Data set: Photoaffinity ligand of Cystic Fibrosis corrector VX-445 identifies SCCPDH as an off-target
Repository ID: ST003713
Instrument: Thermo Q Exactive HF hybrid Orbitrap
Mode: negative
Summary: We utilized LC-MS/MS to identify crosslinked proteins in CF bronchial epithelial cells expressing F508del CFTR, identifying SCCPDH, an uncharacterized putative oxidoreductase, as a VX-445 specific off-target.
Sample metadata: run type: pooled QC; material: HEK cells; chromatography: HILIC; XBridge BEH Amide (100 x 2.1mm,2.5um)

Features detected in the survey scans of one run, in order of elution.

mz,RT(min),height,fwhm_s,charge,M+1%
146.965,18.93,8.3e4,1,-,-
107.025,18.93,5.9e4,4,-,-
134.047,18.94,6.2e4,6,-,-
84.009,18.94,2.8e4,321,-,-
78.959,18.94,8.3e4,10,-,-
132.867,18.96,1.2e5,6,-,-
106.041,18.96,7.0e4,39,1,5
109.040,18.96,4.3e4,13,-,-
134.047,18.98,7.0e4,11,1,8
96.970,18.98,2.2e5,2,-,-
146.965,18.99,8.8e4,4,-,-
112.985,18.99,2.5e5,3,-,-
96.970,19.00,2.3e5,1,-,-
89.024,19.01,1.7e5,2,-,-
190.928,19.01,5.7e4,5,-,-
91.030,19.01,3.6e4,49,-,-
96.970,19.03,2.2e5,1,-,-
146.965,19.04,8.9e4,6,-,-
112.985,19.05,2.6e5,2,-,-
174.956,19.09,1.7e5,7,-,-
96.970,19.10,2.3e5,8,-,-
78.959,19.11,8.2e4,7,-,-
132.867,19.12,1.3e5,4,-,-
107.025,19.12,6.2e4,15,-,-
89.024,19.12,1.7e5,4,-,-
174.956,19.16,1.7e5,4,-,-
134.047,19.17,6.3e4,6,-,-
190.928,19.18,5.7e4,13,-,-
132.867,19.18,1.2e5,3,-,-
146.938,19.18,3.6e4,203,-,-
174.956,19.21,1.7e5,3,-,-
109.040,19.23,4.1e4,6,1,9
96.970,19.24,2.3e5,5,-,-
89.024,19.25,1.7e5,4,-,-
146.965,19.25,9.4e4,11,-,-
90.010,19.25,6.1e4,14,-,-
134.047,19.26,5.7e4,1,-,-
78.959,19.26,8.1e4,14,-,-
146.965,19.30,8.7e4,2,-,-
134.046,19.30,6.7e4,2,-,-
96.970,19.30,2.2e5,8,-,-
89.024,19.32,1.7e5,7,-,-
107.025,19.32,5.7e4,6,-,-
112.985,19.32,2.6e5,9,-,-
132.867,19.32,1.2e5,11,-,-
95.025,19.33,3.8e4,65,-,-
78.959,19.36,8.2e4,6,-,-
107.025,19.37,6.2e4,4,-,-
89.024,19.38,1.8e5,7,-,-
146.965,19.38,8.7e4,4,-,-
190.928,19.40,5.4e4,12,-,-
78.959,19.41,7.3e4,1,-,-
174.956,19.42,1.6e5,9,-,-
90.010,19.45,5.7e4,6,-,-
107.025,19.47,5.7e4,12,-,-
132.867,19.48,1.2e5,3,-,-
90.010,19.48,6.0e4,8,-,-
106.041,19.50,5.0e4,1,-,-
96.970,19.52,2.2e5,3,-,-
132.867,19.52,1.2e5,3,-,-
146.965,19.52,9.2e4,5,-,-
132.867,19.56,1.3e5,8,-,-
134.047,19.56,7.6e4,17,-,-
146.965,19.59,8.9e4,4,-,-
89.024,19.60,1.8e5,6,-,-
78.959,19.60,8.2e4,18,-,-
104.025,19.64,4.3e4,15,-,-
106.041,19.65,6.3e4,12,1,5
107.025,19.65,5.9e4,24,-,-
96.970,19.65,2.1e5,2,-,-
109.040,19.65,5.0e4,33,-,-
146.965,19.67,9.0e4,2,-,-
96.970,19.69,2.2e5,7,-,-
106.041,19.74,5.7e4,3,-,-
146.965,19.76,9.3e4,8,-,-
78.959,19.77,7.6e4,2,-,-
106.041,19.78,5.9e4,11,-,-
78.959,19.80,7.9e4,3,-,-
96.970,19.84,2.1e5,10,-,-
91.030,19.84,3.4e4,31,-,-
78.959,19.86,7.9e4,12,-,-
190.928,19.86,5.3e4,352,-,-
146.965,19.88,9.4e4,5,-,-
134.046,19.88,6.4e4,5,1,6
90.010,19.89,5.5e4,12,-,-
109.040,19.89,4.0e4,10,-,-
116.928,19.91,3.8e4,122,-,-
96.970,19.95,2.1e5,6,-,-
132.867,19.96,1.2e5,13,-,-
146.965,20.03,9.4e4,8,-,-
132.867,20.04,1.2e5,5,-,-
134.047,20.05,6.3e4,8,-,-
96.970,20.06,2.1e5,24,-,-
89.024,20.06,1.7e5,4,-,-
112.985,20.06,2.6e5,8,-,-
106.041,20.08,1.1e5,4,1,4
107.025,20.08,5.6e4,9,-,-
109.040,20.09,4.1e4,63,-,-
146.965,20.09,9.4e4,6,-,-
134.047,20.10,5.9e4,3,-,-
174.956,20.13,1.5e5,56,-,-
89.024,20.14,1.7e5,6,-,-
90.010,20.17,5.6e4,52,-,-
146.965,20.20,9.3e4,9,-,-
107.025,20.20,5.9e4,13,-,-
134.046,20.20,6.1e4,3,-,-
89.024,20.21,1.7e5,7,-,-
89.024,20.23,1.6e5,2,-,-
134.047,20.25,6.2e4,20,-,-
78.959,20.32,7.6e4,20,-,-
146.965,20.32,9.5e4,3,-,-
146.965,20.37,9.6e4,2,-,-
146.965,20.40,9.3e4,4,-,-
89.024,20.41,1.7e5,6,-,-
96.970,20.46,2.1e5,8,-,-
89.024,20.46,1.7e5,9,-,-
146.965,20.48,9.2e4,4,-,-
89.024,20.57,1.7e5,4,-,-
78.959,20.57,7.5e4,11,-,-
132.867,20.58,1.2e5,21,-,-
134.047,20.58,6.6e4,12,-,-
107.025,20.58,6.1e4,34,-,-
104.025,20.58,4.6e4,290,-,-
96.970,20.61,2.0e5,4,-,-
146.965,20.62,9.2e4,7,-,-
91.030,20.63,3.4e4,50,-,-
96.970,20.67,1.9e5,5,-,-
89.024,20.72,1.7e5,9,-,-
132.867,20.75,1.2e5,6,-,-
96.970,20.75,2.0e5,4,-,-
132.867,20.79,1.2e5,7,-,-
95.025,20.79,3.7e4,293,-,-
134.046,20.84,5.9e4,2,-,-
89.024,20.91,1.6e5,7,-,-
134.046,20.91,6.2e4,3,-,-
78.959,20.94,6.6e4,2,-,-
96.970,20.95,1.9e5,4,-,-
90.010,20.96,5.4e4,5,1,6
132.867,20.96,1.2e5,4,-,-
134.046,20.96,6.4e4,18,-,-
89.024,21.03,1.7e5,5,-,-
96.970,21.05,2.0e5,12,-,-
90.010,21.05,5.4e4,54,-,-
174.956,21.06,1.3e5,158,-,-
78.959,21.08,7.1e4,10,-,-
89.024,21.12,1.8e5,5,-,-
109.040,21.14,3.9e4,267,-,-
96.970,21.17,1.9e5,11,-,-
134.046,21.26,6.0e4,8,-,-
164.956,21.27,4.2e4,456,-,-
89.024,21.30,1.7e5,9,-,-
132.867,21.30,1.1e5,23,-,-
91.030,21.32,3.3e4,293,-,-
107.025,21.33,5.4e4,279,-,-
96.970,21.36,1.9e5,7,-,-
89.024,21.39,1.7e5,16,-,-
78.959,21.42,6.8e4,4,-,-
146.965,21.44,9.9e4,33,-,-
96.970,21.49,1.8e5,4,-,-
116.928,21.49,4.3e4,92,-,-
96.970,21.55,1.8e5,2,-,-
146.965,21.55,9.7e4,10,-,-
96.970,21.57,1.8e5,3,-,-
96.970,21.63,1.8e5,11,-,-
134.047,21.66,6.7e4,26,-,-
78.959,21.74,6.8e4,41,-,-
146.965,21.80,9.1e4,7,-,-
96.970,21.82,1.8e5,10,-,-
89.024,21.82,1.6e5,10,-,-
106.041,21.92,9.4e4,1,-,-
89.024,21.98,1.6e5,9,-,-
90.010,22.00,5.3e4,237,-,-
132.867,22.01,1.2e5,67,-,-
89.024,22.13,1.6e5,7,-,-
78.959,22.27,6.4e4,205,-,-
89.024,22.41,1.6e5,27,-,-
96.970,22.60,1.6e5,10,-,-
96.970,22.88,1.6e5,10,-,-
89.024,22.90,1.6e5,11,-,-
89.024,23.08,1.6e5,11,-,-
89.024,23.25,1.6e5,47,-,-
132.867,23.35,1.1e5,259,-,-
106.041,23.39,1.1e5,1,-,-
96.970,23.44,1.5e5,19,-,-
106.041,23.53,1.1e5,2,-,-
96.970,23.83,1.4e5,177,-,-
89.024,24.07,1.5e5,13,-,-
106.040,24.51,1.2e5,2,-,-
106.041,24.65,8.9e4,2,-,-
89.024,24.72,1.5e5,81,-,-
106.041,25.07,9.8e4,1,-,-
106.041,25.20,1.6e5,1,-,-
106.041,25.34,2.2e5,3,1,5
106.041,25.75,1.4e5,1,-,-
106.041,25.83,1.3e5,1,-,-
106.041,25.91,1.1e5,1,-,-
106.041,26.05,2.1e5,1,-,-
106.041,26.22,1.1e5,2,-,-
106.041,26.46,1.7e5,1,-,-
106.041,26.59,1.1e5,2,-,-
106.041,26.64,1.5e5,1,-,-
106.041,26.78,1.2e5,1,-,-
106.041,26.86,1.2e5,2,-,-
106.041,27.11,1.6e5,1,-,-
106.041,27.17,1.5e5,3,-,-
106.040,27.31,1.9e5,4,1,5
106.040,27.35,1.4e5,2,-,-
106.041,27.39,1.8e5,1,1,4
106.040,27.60,1.3e5,1,-,-
106.041,27.69,1.4e5,3,-,-
106.041,27.81,1.8e5,1,-,-
106.041,27.91,2.3e5,2,-,-
106.041,28.02,1.6e5,1,-,-
106.041,28.14,2.2e5,1,-,-
83.025,28.15,3.0e4,1,-,-
106.041,28.23,1.5e5,2,-,-
106.041,28.32,1.5e5,1,-,-
106.041,28.35,1.4e5,2,-,-
134.894,28.47,3.3e4,82,-,-
107.036,28.63,2.8e4,2,-,-
106.041,28.66,2.5e5,1,-,-
106.041,28.72,1.4e5,1,-,-
106.040,28.74,1.7e5,2,-,-
106.041,28.94,2.4e5,1,-,-
107.036,29.04,2.8e4,4,-,-
106.040,29.07,2.5e5,1,-,-
106.041,29.13,1.5e5,1,-,-
106.041,29.29,2.0e5,1,-,-
106.041,29.46,1.8e5,1,-,-
106.041,29.50,1.7e5,1,-,-
106.041,29.53,1.4e5,1,-,-
106.041,29.58,1.4e5,4,-,-
106.041,29.65,2.2e5,1,-,-
106.041,29.72,1.8e5,2,-,-
106.041,29.78,1.5e5,2,-,-
106.040,29.86,1.3e5,1,-,-
